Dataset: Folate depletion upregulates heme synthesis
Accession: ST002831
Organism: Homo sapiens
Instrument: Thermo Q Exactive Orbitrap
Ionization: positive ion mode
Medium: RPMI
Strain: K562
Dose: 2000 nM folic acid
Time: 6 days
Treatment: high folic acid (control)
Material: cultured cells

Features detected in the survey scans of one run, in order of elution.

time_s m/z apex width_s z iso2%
1157 252.025 1.1e5 13 - -
1160 140.972 3.4e5 50 - -
1160 261.121 1.1e5 22 - -
1166 228.007 9.4e4 13 - -
1168 250.892 8.1e5 11 - -
1168 290.884 6.6e5 9 - -
1168 356.856 4.1e5 9 - -
1168 396.849 3.5e5 9 - -
1168 462.821 2.7e5 9 - -
1168 568.785 2.3e5 7 - -
1168 502.814 2.3e5 7 - -
1171 78.956 5.2e5 9 - -
1171 184.920 3.8e5 13 - -
1171 372.830 2.9e5 9 - -
1171 412.823 2.8e5 9 - -
1173 266.866 6.1e5 11 - -
1173 306.858 4.0e5 11 - -
1173 388.804 2.0e5 11 - -
1173 428.797 1.8e5 9 - -
1173 268.864 9.5e4 11 - -
1175 200.894 4.7e5 13 - -
1175 322.832 3.5e5 11 - -
1175 404.778 1.9e5 11 - -
1177 282.840 1.1e6 11 - -
1177 78.956 8.9e5 22 - -
1177 338.806 4.7e5 13 - -
1177 420.752 2.9e5 13 - -
1177 284.838 2.4e5 11 - -
1177 340.804 1.5e5 11 - -
1177 382.796 1.5e5 13 - -
1177 460.745 1.3e5 9 - -
1177 542.691 1.2e5 9 - -
1177 476.719 1.0e5 20 - -
1177 482.753 1.0e5 11 - -
1177 422.750 9.6e4 11 - -
1179 332.162 5.7e5 57 1 -
1179 218.866 2.6e5 22 - -
1179 252.049 1.5e5 48 - -
1179 558.665 1.2e5 11 - -
1179 520.709 1.0e5 9 - -
1182 216.868 1.2e6 22 - -
1182 354.780 7.4e5 22 - -
1182 436.726 3.7e5 24 - -
1182 176.867 2.3e5 11 - -
1182 198.923 1.7e5 37 - -
1182 574.638 1.3e5 31 - -
1182 492.693 1.3e5 28 - -
1182 400.768 1.3e5 22 - -
1184 96.928 1.2e6 11 - -
1184 300.812 6.4e5 22 - -
1184 398.770 3.1e5 24 - -
1184 138.920 2.9e5 24 - -
1184 498.727 1.9e5 24 - -
1184 460.771 9.4e4 22 - -
1184 652.612 9.2e4 22 - -
1186 370.754 1.0e6 17 - -
1186 276.832 7.6e5 20 - -
1186 180.872 5.8e5 20 - -
1186 376.788 5.7e5 17 - -
1186 234.840 5.4e5 17 - -
1186 414.744 5.4e5 17 - -
1186 372.752 4.1e5 17 - -
1186 452.700 3.4e5 20 - -
1186 343.145 3.3e5 42 2 -
1186 514.701 2.7e5 20 1 55
1186 416.742 2.4e5 17 - -
1186 278.830 2.4e5 17 - -
1186 378.786 1.8e5 17 - -
1186 454.698 1.8e5 20 - -
1186 318.784 1.8e5 17 - -
1186 552.657 1.7e5 22 - -
1186 578.699 1.6e5 17 - -
1186 438.724 1.6e5 22 - -
1186 194.877 1.5e5 26 - -
1186 638.701 1.5e5 20 - -
1186 614.656 1.4e5 22 - -
1186 590.612 1.3e5 22 - -
1186 478.743 1.0e5 20 - -
1186 616.654 9.3e4 22 - -
1186 554.655 9.1e4 22 - -
1188 176.868 2.8e5 20 - -
1188 576.701 2.7e5 17 - -
1188 356.778 2.7e5 22 - -
1188 176.869 2.5e5 13 - -
1188 476.745 2.3e5 20 - -
1188 176.884 2.3e5 17 - -
1188 508.667 1.3e5 20 - -
1188 338.832 1.1e5 17 - -
1188 198.899 1.0e5 26 - -
1190 560.727 1.8e5 24 - -
1190 260.858 1.7e5 22 - -
1190 536.684 1.3e5 33 - -
1190 250.844 1.3e5 24 - -
1190 360.814 1.2e5 20 - -
1190 254.865 1.2e5 26 - -
1190 622.727 9.7e4 22 - -
1190 598.683 9.2e4 28 - -
1192 74.097 6.3e5 26 - -
1192 176.885 2.1e5 22 - -
1192 676.656 1.4e5 20 - -
1192 172.920 1.1e5 31 - -
1192 232.041 1.0e5 42 - -
1192 714.612 9.3e4 20 - -
1195 250.051 1.6e6 52 1 -
1195 243.981 4.0e5 42 - -
1195 277.095 1.5e5 48 - -
1214 143.040 3.3e5 31 - -
1217 322.832 1.7e5 18 - -
1219 266.866 2.6e5 22 - -
1219 306.858 1.4e5 22 - -
1219 388.804 9.4e4 20 - -
1221 144.928 9.6e5 35 - -
1221 119.086 1.0e5 11 - -
1232 119.086 1.1e5 11 - -
1238 128.954 7.3e5 24 - -
1238 143.040 3.8e5 22 - -
1249 97.992 1.1e5 55 - -
1252 128.954 9.5e5 13 - -
1254 143.040 3.7e5 9 - -
